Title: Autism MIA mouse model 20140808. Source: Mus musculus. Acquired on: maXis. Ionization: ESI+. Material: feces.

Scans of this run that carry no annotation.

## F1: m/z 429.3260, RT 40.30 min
- dominant (> 50 %): 93.0724,161.1365,165.0913,174.1509,179.1031,187.1100,319.3831,362.9262,410.3620,413.3401,427.1883,427.3013
- major (15–50 %): 129.0705,148.0800,149.0951,189.0215,191.1022,226.9884,241.1417,255.2590,295.1052,325.0511,327.2344,359.1594,388.9029,416.2681,426.2779,427.3513

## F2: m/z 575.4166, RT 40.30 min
- dominant (> 50 %): 182.0986,200.1063,206.1167,217.1250,232.1340,301.2133,512.3094,572.8784,573.3541,573.4075
- major (15–50 %): 115.0369,152.0945,163.0478,197.9687,238.1283,263.2242,265.9735,276.0685,282.2711,322.1359,391.2631,414.3513,470.9933,475.7304,475.9213,560.3970,572.2409,572.3836

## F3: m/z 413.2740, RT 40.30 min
- dominant (> 50 %): 411.3132,413.2752
- major (15–50 %): 100.0746,147.1162,152.0773,161.1491,165.1620,177.1287,200.0951,203.1925,215.1401,217.1309,243.1622,248.0985,263.2081,297.1926,311.2657,313.7791,323.9586,349.1832,350.2355,395.2971,395.3397,410.2520,411.1826,411.2245,411.2527,411.3414

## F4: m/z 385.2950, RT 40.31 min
- dominant (> 50 %): 383.2757,385.2952
- major (15–50 %): 109.0972,120.0684,123.0829,144.1193,149.0956,199.0614,233.2259,265.0793,265.2865,273.0965,306.2902,318.2186,339.2120,347.2093,354.4307,383.3399
- minor (4–15 %): 175.0732,201.1456,289.1308,317.1899,344.2257,365.2710,379.8122

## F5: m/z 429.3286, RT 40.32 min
- dominant (> 50 %): 107.0835,117.9922,135.1193,151.0690,168.0492,173.0112,175.1204,205.1260,207.1369,214.0679,226.9492,233.1649,284.3023,330.1107,339.8528,349.2646,409.3443,413.3397,427.3082
- major (15–50 %): 159.1209,165.0924,207.2027,284.1582,341.3207,409.3013,410.3133,417.2459,425.0316

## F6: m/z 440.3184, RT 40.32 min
- dominant (> 50 %): 106.0736,135.1147,144.0881,173.1236,190.0972,218.1485,228.1396,285.2452,288.9783,300.2260,300.2850,310.2173,312.2660,423.3402,427.3180,437.3033,438.2916
- major (15–50 %): 116.0520,136.1196,189.1717,199.8924,205.1642,223.1846,335.2498,373.2333,425.3145,438.3673,438.7588

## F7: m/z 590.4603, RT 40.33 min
- dominant (> 50 %): 574.4274,590.4597
- major (15–50 %): 63.9268,137.1004,165.1107,189.1170,195.0946,206.1365,309.2060,335.2607,422.2608,475.3917,554.2517,556.3462,561.4186,563.4240,575.4240,576.4281,587.4155,587.4503,587.5226,587.5507,588.4236,588.4669,588.5150
- minor (4–15 %): 148.0000,202.0799,202.1180

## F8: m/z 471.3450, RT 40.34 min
- dominant (> 50 %): 468.2801,469.3276,471.3409
- major (15–50 %): 165.0903,175.1493,196.9850,207.0968,207.2314,218.1250,249.1266,282.1272,321.2796,322.2819,335.2179,335.2565,336.2608,338.2528,355.2131,361.1628,378.2672,432.2481,452.3205,453.4237,457.3869,468.0070,468.8376,469.2774,469.4577

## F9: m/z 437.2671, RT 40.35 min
- dominant (> 50 %): 123.1181,175.1138,178.1266,185.2215,188.1148,189.1159,218.1508,219.1689,230.1174,230.1515,247.2095,258.1866,335.2449,337.2698,367.1618,369.2069,391.2391,435.2491
- major (15–50 %): 122.0570,186.9004,202.1195,211.9697,220.1354,285.2318,287.1997,419.2595,421.2848,435.3044

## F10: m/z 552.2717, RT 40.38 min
- dominant (> 50 %): 228.8224,252.1867,311.2892,508.2263,549.3322,549.3648,550.6150,552.2675
- major (15–50 %): 110.1068,139.1148,146.0232,171.1411,186.0914,198.9758,202.1168,312.2487,316.3236,318.2220,320.0941,451.2556,461.1980,482.2493,508.3474,509.2390,522.2238,524.3919,549.5575,550.6440

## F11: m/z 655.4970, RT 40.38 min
- dominant (> 50 %): 131.9668,176.1535,183.0039,192.0434,209.1279,217.1601,230.1478,297.2919,301.1235,301.2029,335.2574,371.1621,428.2930,437.2984,589.2982,620.4288,638.4776,641.4303,653.3582,653.4714,653.5564
- major (15–50 %): 117.9469,211.0907,309.1084,367.4518,511.4635,517.4212,587.4709

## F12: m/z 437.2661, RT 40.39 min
- dominant (> 50 %): 218.1592,437.2689
- major (15–50 %): 139.1123,145.0995,176.1138,178.1329,189.1198,213.9923,217.2010,228.1490,260.8293,287.2065,300.2180,335.3008,337.0836,337.2662,356.2182,358.1498,363.2972,367.1504,384.7609,393.3777,409.4196,420.2986,421.2568,421.3116,421.3396,435.3044

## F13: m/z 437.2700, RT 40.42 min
- dominant (> 50 %): 218.1544,282.1833,335.2560
- major (15–50 %): 98.9832,139.8705,161.1233,171.0027,174.1320,174.8306,179.0865,189.1439,197.1157,216.1205,230.1461,231.1738,238.1796,265.0881,289.2820,321.1399,336.2563,356.9082,419.2743,420.2637,424.2817,426.3639,434.2695,435.2165,435.3698

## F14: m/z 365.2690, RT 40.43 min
- dominant (> 50 %): 306.2799,363.2836
- major (15–50 %): 95.0817,172.1200,205.7679,215.1802,226.9517,234.1826,252.0028,255.2042,263.1879,264.2438,269.8227,283.2432,306.1256,307.2958,309.0515,309.2892,318.2459,324.1078,325.2794,332.3572,333.2314,340.0390,347.2563,362.2586,363.1826,363.2477

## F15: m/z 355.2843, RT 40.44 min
- dominant (> 50 %): 355.2802
- major (15–50 %): 120.0768,159.1156,178.9802,251.1231,353.2340
- minor (4–15 %): 134.0948,163.1438,183.0008,195.1109,245.2185,266.0376,295.2684,312.1600,313.2993,317.1970,333.1482,333.3006,336.2111,338.3437,342.7801,353.1543,353.2066,353.2776

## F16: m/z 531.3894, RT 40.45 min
- dominant (> 50 %): 531.3873
- major (15–50 %): 139.1308,176.9986,218.1511,219.1066,317.3280,339.2880,351.1617,355.2462,367.9694,434.1760,436.2874,465.3730,495.5253,502.3608,528.3527,529.3220,529.3621,529.3973
- minor (4–15 %): 227.1256,249.1356,286.1892,313.1093,409.4269,435.2788,472.3695,478.2609,528.4464

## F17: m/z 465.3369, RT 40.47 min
- dominant (> 50 %): 465.3378
- major (15–50 %): 122.0967,151.0713,181.1206,190.1168,209.2000,211.7704,302.2773,328.3398,331.2828,333.1602,335.2613,340.2018,351.2002,376.3058,377.4600,395.3534,396.3457,405.4308,411.3215,423.2766,427.1995,447.4530,448.4167,463.2840,463.3157
- minor (4–15 %): 271.9150,451.9649

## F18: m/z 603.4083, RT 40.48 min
- dominant (> 50 %): 601.4680,603.4107
- major (15–50 %): 109.0848,151.0762,164.9884,192.1372,217.0812,226.0847,289.2967,326.2246,333.1820,356.2000,359.2425,393.3586,421.3223,429.3311,467.2080,504.2540,536.5790,537.3715,545.4404,599.3976,600.4080,600.4734,600.5048,600.5617,601.3916,601.5757

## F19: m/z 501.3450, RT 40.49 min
- dominant (> 50 %): 484.3023,501.3435
- major (15–50 %): 123.0829,129.9848,163.1443,179.1350,212.1089,218.1175,219.2632,227.1292,242.1209,277.1366,321.1374,341.2108,359.2045,372.2099,379.7153,384.2622,403.2354,421.9507,427.3102,437.2735,484.3826,485.3029,499.2677,499.3508,499.4294,499.4917

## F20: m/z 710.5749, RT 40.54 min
- dominant (> 50 %): 586.4438,587.4496,598.4472,707.4487,707.4937,708.4541,708.5532
- major (15–50 %): 215.1775,230.0658,231.1619,244.1673,279.2386,333.2245,335.2347,365.1599,468.3677,531.3923,532.3802,578.3154,589.3368,633.6017,655.5204,656.4321,670.4910,694.4422,707.1304,707.5315,708.9480

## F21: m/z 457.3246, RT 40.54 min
- dominant (> 50 %): 455.3002,457.3223
- major (15–50 %): 165.0900,189.1605,195.1165,215.0725,235.2369,270.1464,271.2489,278.2758,283.1631,283.2568,314.2010,323.1959,326.3062,340.3070,357.1264,359.2112,389.3255,417.3712,442.3599,443.3014,451.4098,454.3168,455.2157,455.3378,455.4364,455.6868

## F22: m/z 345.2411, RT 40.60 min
- dominant (> 50 %): 119.0787,129.0770,138.9409,182.0927,228.1036,297.1301,327.1975,342.3532,343.0820,343.1778,343.2039,343.2441
- major (15–50 %): 138.0961,310.1433,334.7870
- minor (4–15 %): 235.2063

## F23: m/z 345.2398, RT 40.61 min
- dominant (> 50 %): 121.0265,166.9476,184.0676,214.1550,235.0967,235.1882,259.1361,289.1538,302.1900,306.7839,311.0756,336.1712,343.1512,343.2148,343.2664
- major (15–50 %): 134.9389,317.9058,342.3313,342.3902,343.1616
- minor (4–15 %): 112.0555,195.9646,256.9195,323.7467

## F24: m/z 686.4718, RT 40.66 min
- dominant (> 50 %): 348.2993,570.4086,617.4944,682.5186,683.5078,683.5421,684.4532,684.5297,686.4681
- major (15–50 %): 120.9599,142.0569,148.8503,163.9960,165.1081,184.0797,185.0807,259.1523,276.1440,311.2020,313.2152,347.2528,364.9019,430.0844,433.2944,503.3374,548.2244,641.3740,683.4490

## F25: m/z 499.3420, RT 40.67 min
- dominant (> 50 %): 372.2151,484.3009,497.3443
- major (15–50 %): 145.0898,189.0868,194.9973,213.1233,213.1756,244.1333,250.7674,255.8530,272.1013,275.1668,284.2049,291.2235,293.2529,342.1954,360.3354,372.2580,408.3940,443.3227,475.5562,484.4256,485.3082,486.2918,486.3312,496.3356,496.3753

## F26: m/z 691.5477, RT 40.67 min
- dominant (> 50 %): 691.5389
- major (15–50 %): 106.0776,165.1387,192.1065,198.9797,222.1252,300.0888,353.2295,365.1830,374.2018,383.1982,385.2094,433.2986,505.3384,555.3427,621.4233,639.6429,656.4854,656.9167,661.4092,675.5062,687.4977,688.5084,688.8787,689.4661,689.5283
- minor (4–15 %): 185.0889,572.2209

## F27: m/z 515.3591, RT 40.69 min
- dominant (> 50 %): 121.0942,151.0462,201.8025,209.1359,218.1480,225.1101,234.1522,235.1025,246.8808,264.1597,279.1453,351.2025,359.3692,403.2300,404.9368,409.1454,414.3499,419.3230,452.8808,467.2404,480.0015,495.3479,498.3041,512.3918,512.8298,513.1946,513.2441,513.3495

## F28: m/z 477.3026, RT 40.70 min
- dominant (> 50 %): 218.1492,477.2965
- major (15–50 %): 131.0452,133.0789,149.0611,174.0690,196.1147,225.0475,229.1376,242.8762,252.2344,262.2789,281.1255,287.1653,295.0905,296.2085,308.2823,364.8936,370.7932,372.3187,389.2349,416.3275,437.8876,458.4283,462.4732,475.3101,475.3419,475.4250

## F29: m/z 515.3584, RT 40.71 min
- dominant (> 50 %): 515.3536
- major (15–50 %): 174.0903,512.3190,513.3396,513.4524
- minor (4–15 %): 137.0631,174.1349,190.1163,203.1242,219.1922,242.2016,299.1217,311.2056,321.2438,329.1827,358.3104,368.2178,387.1866,389.2670,409.2987,417.3185,428.2102,449.3594,470.3109,473.1959,486.0507,497.3291,500.3446

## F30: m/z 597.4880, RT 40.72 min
- dominant (> 50 %): 595.4172,597.4830
- major (15–50 %): 154.0648,161.0555,164.9267,167.1764,202.1215,209.1248,218.9244,240.1420,279.2289,297.0173,322.1782,326.2814,333.2466,351.2963,352.1839,355.1155,410.3614,429.2889,461.7645,496.9168,509.2886,520.3420,562.3607,594.2859,595.2898,595.4632

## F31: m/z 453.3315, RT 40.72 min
- dominant (> 50 %): 116.0476,124.9397,139.1310,183.1328,185.1295,187.0380,188.1447,209.0845,250.1570,292.2289,293.1746,298.1458,312.3431,313.1062,323.2534,347.2680,348.2952,385.2562,385.3187,386.3303,391.2743,409.1217,413.2303,427.2479,437.1927,437.3311,450.2951,451.2667

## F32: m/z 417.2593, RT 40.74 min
- dominant (> 50 %): 153.0520,349.2086
- major (15–50 %): 95.0916,107.0506,132.0992,142.8568,149.0202,159.1209,164.1056,176.0584,201.0862,226.1232,247.0033,275.1604,332.1979,337.2845,348.2887,350.2119,351.7588,355.1644,359.2118,372.1931,389.2616,405.2660,414.2735,414.3289,415.2214,415.3284

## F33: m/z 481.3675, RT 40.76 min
- dominant (> 50 %): 479.3430
- major (15–50 %): 133.0093,138.8920,141.1059,151.0808,174.0170,207.1742,218.1624,239.2494,252.2466,259.0117,266.1582,301.1406,308.3047,341.1996,345.2518,408.7481,413.3842,427.7498,429.3387,437.2954,441.3325,442.3314,444.7939,462.4531,463.4864,467.2890,479.2794

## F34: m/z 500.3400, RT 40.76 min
- dominant (> 50 %): 372.2150,484.3054,485.3108
- major (15–50 %): 218.1188,242.1175,373.2202,486.3125,498.3651,500.3377
- minor (4–15 %): 130.0573,177.0889,198.9714,215.1130,226.9458,254.1513,257.1386,266.8366,290.8541,298.1667,328.1484,344.1983,344.2881,372.2776,431.3457,432.3434,481.3238,497.3482,498.3264

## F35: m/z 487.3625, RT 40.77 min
- dominant (> 50 %): 487.3579
- major (15–50 %): 349.2178,484.3478,485.3266,485.3826
- minor (4–15 %): 158.9654,189.0569,203.1325,205.0475,208.1312,216.1356,224.1482,295.1665,307.1571,348.9377,413.7320,415.1083,419.2997,425.2859,430.7159,439.3839,443.2854,444.2991,450.3424,453.1783,458.3188,467.3210,484.2029

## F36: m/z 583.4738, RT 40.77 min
- dominant (> 50 %): 257.1047,314.2404,581.2806,581.3440,581.3939,581.4478
- major (15–50 %): 123.1137,148.0025,170.0528,189.1772,193.0973,215.1370,235.1001,245.0758,271.1512,278.1005,294.3131,309.2341,318.0765,384.1762,486.2791,520.0295,538.2884,541.4254,554.3127,563.8192,581.5007,581.8939

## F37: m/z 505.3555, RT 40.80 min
- dominant (> 50 %): 502.4513,503.3465,503.4473,505.3621
- major (15–50 %): 102.1279,142.9543,166.0909,171.0657,199.0024,244.1337,331.2500,349.2761,367.2613,373.2068,382.1991,409.1344,417.1935,427.3554,435.3795,438.2679,443.3695,444.3288,465.0998,467.3495,485.4904,487.3060,501.3599,503.3123

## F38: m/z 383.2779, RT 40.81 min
- dominant (> 50 %): 383.2779
- major (15–50 %): 212.8190,215.9985,243.2042,278.0279,310.3158,380.3240,381.1349,381.2470,381.3086
- minor (4–15 %): 54.9338,100.0726,125.1253,166.0961,181.1206,230.1238,237.0189,238.1651,244.9360,246.0638,298.1051,299.2323,338.3484,343.1433,345.2078,349.6962,367.3376,378.1748

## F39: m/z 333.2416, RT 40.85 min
- dominant (> 50 %): 333.2406
- minor (4–15 %): 91.0540,95.1209,123.0985,124.9564,165.0702,205.1190,241.2779,252.7210,254.0377,271.1157,290.1497,291.1396,294.2556,313.1493,319.3088
- trace (≤ 4 %): 163.8615,167.0817,173.1162,182.1042,196.0989,207.1488,243.1315,251.1776,263.1407,329.2269,330.9646,331.2245

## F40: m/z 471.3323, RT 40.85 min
- dominant (> 50 %): 471.3305
- major (15–50 %): 469.3243
- minor (4–15 %): 107.0858,145.0998,194.0327,198.1369,212.1149,216.1507,259.1172,269.1809,335.1377,356.2978,370.3433,385.9484,387.1760,402.4856,411.3137,417.3403,425.2785,451.3312,451.3608,452.3625,452.4006,457.2892,468.3102,468.3698,469.2520,469.4081

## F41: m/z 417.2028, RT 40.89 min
- dominant (> 50 %): 153.0524,349.2104
- major (15–50 %): 93.9298,97.0091,125.0583,132.0763,141.0561,146.0999,154.0520,172.1177,189.0184,201.0268,203.1893,218.1601,230.1082,230.1504,286.9940,305.1840,307.0696,319.2545,342.7693,385.1975,387.2843,398.2193,414.2927,415.2303,415.2912,415.3372

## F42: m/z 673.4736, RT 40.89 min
- dominant (> 50 %): 300.2713,338.3432,349.2130,357.2742,670.4109,671.4614,671.5106
- major (15–50 %): 105.0724,125.1362,234.1799,282.2439,299.2571,335.2240,348.2839,350.1960,352.2211,358.2806,359.2039,388.2476,433.1039,494.9417,496.3937,533.4455,557.7537,572.8916,669.5209,670.4772,670.5160

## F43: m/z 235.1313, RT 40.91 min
- dominant (> 50 %): 235.1292
- major (15–50 %): 64.0684,126.8572,159.1084,187.8817,188.1422,205.2554,220.0942,221.9003

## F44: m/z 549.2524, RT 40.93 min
- dominant (> 50 %): 549.2499
- major (15–50 %): 349.2118,483.3159,521.2607,546.3697,546.3981,546.4361,547.2712,547.3555,547.3911
- minor (4–15 %): 125.1432,143.0924,186.1242,219.1045,219.1604,235.1736,333.2474,402.2422,417.1971,433.2013,449.2329,485.1889,493.2688,517.7701,523.2617,544.3729,547.3116,547.4105

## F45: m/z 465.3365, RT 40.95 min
- dominant (> 50 %): 148.0898,202.1296,248.1770,257.1625,308.2004,340.1911,350.1688,363.2486,425.3349,448.2484,448.2863,463.1544,463.2830,463.3364
- major (15–50 %): 123.1205,147.1115,204.0979,218.1460,248.1488,253.1004,277.2196,283.2076,314.1845,344.2470,353.1593,371.1552,384.2548,450.4022

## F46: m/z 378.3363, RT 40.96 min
- dominant (> 50 %): 376.2285,376.3483,378.3372
- major (15–50 %): 115.0881,116.1165,132.0743,211.9267,239.0376,250.1135,256.2323,259.2362,260.1205,267.0157,272.7584,319.1418,332.3043,340.3595,346.2469,354.2588,360.7214,363.3092,364.3029,375.1727,375.2266,376.0551,376.3116

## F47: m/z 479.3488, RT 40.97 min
- dominant (> 50 %): 218.1573,479.3539
- major (15–50 %): 176.1104,178.0616,187.1537,208.1201,219.2045,227.8522,228.2606,233.1229,252.2266,259.1689,264.2740,278.1673,285.1450,308.2826,309.2940,334.1155,340.7081,379.3825,390.0569,393.3351,437.4527,450.3895,462.4562,476.4052,477.2986,477.4084

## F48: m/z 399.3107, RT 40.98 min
- dominant (> 50 %): 399.3071
- minor (4–15 %): 75.9259,131.9555,156.0757,157.0710,164.9219,174.1353,178.1172,193.1998,203.1813,214.1555,227.1772,231.2019,265.9607,290.7730,307.3282,310.2633,311.3044,323.2647,333.2363,335.2430,363.3204,366.3284,396.2941,397.1971,397.2526,397.3145,397.3559

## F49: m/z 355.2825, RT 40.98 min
- dominant (> 50 %): 355.2802
- major (15–50 %): 321.3157,338.3430
- minor (4–15 %): 133.8995,140.1487,143.1328,185.0811,198.7894,199.7887,200.0023,217.0430,223.1166,240.9381,254.2467,290.1021,310.1092,313.3144,322.3109,331.3370,338.7984,339.3440,340.0550,353.2115,353.2521,353.2743
- trace (≤ 4 %): 352.3301

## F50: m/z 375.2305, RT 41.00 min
- dominant (> 50 %): 84.0231,163.1012,223.0929,274.0142,309.0911,320.1797,329.1401,333.2509,343.8054,350.0385,351.2672,357.3192,373.1938,373.2591,373.3607
- major (15–50 %): 263.2179,287.0148,310.0812,314.1174,332.1447

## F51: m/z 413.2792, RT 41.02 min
- dominant (> 50 %): 411.2744,413.2820
- major (15–50 %): 107.0343,147.1283,159.1136,182.1094,189.1310,191.1077,227.0095,239.2281,241.2715,273.0210,284.2525,322.3538,345.2448,349.1973,349.2177,365.2332,368.2605,373.1725,373.6989,395.3922,397.2170,397.2963,411.1884,411.3055,411.3900,411.4303
